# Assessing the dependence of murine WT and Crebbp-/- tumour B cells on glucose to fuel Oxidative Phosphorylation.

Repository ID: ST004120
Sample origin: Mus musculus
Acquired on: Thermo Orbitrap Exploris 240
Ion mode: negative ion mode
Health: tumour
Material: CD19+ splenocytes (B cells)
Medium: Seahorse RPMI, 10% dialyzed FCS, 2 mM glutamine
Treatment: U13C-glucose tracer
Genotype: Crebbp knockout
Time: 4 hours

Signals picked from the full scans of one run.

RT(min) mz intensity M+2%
6.71 189.077 6.1e4 -
6.71 300.039 5.9e4 -
6.71 293.997 5.4e4 -
6.71 244.023 5.3e4 -
6.71 270.898 5.2e4 -
6.71 146.046 4.9e4 -
6.71 577.056 4.9e4 -
6.71 786.147 4.7e4 -
6.71 172.062 4.3e4 -
6.71 225.044 4.0e4 -
6.72 191.020 6.6e5 -
6.72 173.009 1.9e5 -
6.72 74.025 1.9e5 -
6.72 216.088 6.5e4 -
6.72 293.176 6.5e4 -
6.72 311.114 6.4e4 -
6.72 422.159 6.2e4 -
6.72 133.077 4.6e4 -
6.74 165.058 1.1e5 -
6.74 458.149 8.5e4 -
6.74 329.153 4.4e4 -
6.74 259.082 4.3e4 -
6.74 203.056 4.0e4 -
6.74 344.978 3.8e4 -
6.74 542.007 3.8e4 -
6.74 142.999 3.7e4 -
6.75 232.925 7.2e5 -
6.75 183.082 5.9e5 -
6.75 168.836 5.7e5 -
6.75 245.043 5.2e5 -
6.75 172.830 4.9e5 39
6.75 169.834 3.5e5 -
6.75 167.837 3.4e5 -
6.75 364.889 3.1e5 -
6.75 171.832 1.6e5 -
6.75 366.886 1.5e5 -
6.75 111.009 1.3e5 -
6.75 226.108 1.2e5 -
6.75 172.832 1.2e5 -
6.75 233.924 1.1e5 -
6.75 268.901 1.1e5 -
6.75 176.826 7.8e4 -
6.75 251.063 6.6e4 -
6.75 173.829 6.5e4 -
6.75 126.020 5.8e4 -
6.75 326.125 5.7e4 -
6.75 206.031 4.8e4 -
6.75 339.200 4.8e4 -
6.75 111.045 4.3e4 -
6.75 125.024 4.2e4 -
6.75 223.061 4.0e4 -
6.75 213.113 3.7e4 -
6.77 291.066 3.1e5 -
6.77 171.833 1.0e5 -
6.77 82.954 6.4e4 -
6.77 74.962 4.5e4 -
6.78 224.013 3.6e5 -
6.78 106.041 2.2e5 -
6.78 435.101 6.8e4 -
6.78 264.006 6.3e4 -
6.78 479.127 4.2e4 -
6.78 154.087 3.7e4 -
6.80 217.048 4.3e5 -
6.80 219.045 1.5e5 -
6.80 224.062 1.0e5 -
6.80 245.050 8.1e4 -
6.82 222.065 2.8e5 -
6.82 290.069 7.0e4 -
6.82 368.046 6.7e4 -
6.82 220.059 6.0e4 -
6.82 456.139 4.6e4 -
6.83 74.025 2.0e5 -
6.83 382.180 1.4e5 -
6.83 382.173 5.6e4 -
6.83 166.050 4.9e4 -
6.83 387.105 4.1e4 -
6.83 269.016 3.9e4 -
6.83 331.115 3.8e4 -
6.85 383.177 5.2e5 -
6.85 398.180 3.1e5 -
6.85 186.088 2.3e5 -
6.85 369.043 2.1e5 -
6.85 209.074 1.8e5 -
6.85 165.058 1.1e5 -
6.85 79.957 7.5e4 -
6.85 376.135 6.1e4 -
6.85 213.088 5.9e4 -
6.85 189.096 5.8e4 -
6.85 249.066 4.7e4 -
6.85 398.117 4.6e4 -
6.86 377.156 1.2e5 -
6.86 135.971 1.1e5 -
6.86 250.088 7.9e4 -
6.86 609.268 7.4e4 -
6.86 166.059 6.5e4 -
6.86 184.082 5.1e4 -
6.86 182.074 4.1e4 -
6.88 179.056 7.6e4 -
6.88 631.249 7.0e4 -
6.88 241.144 4.6e4 -
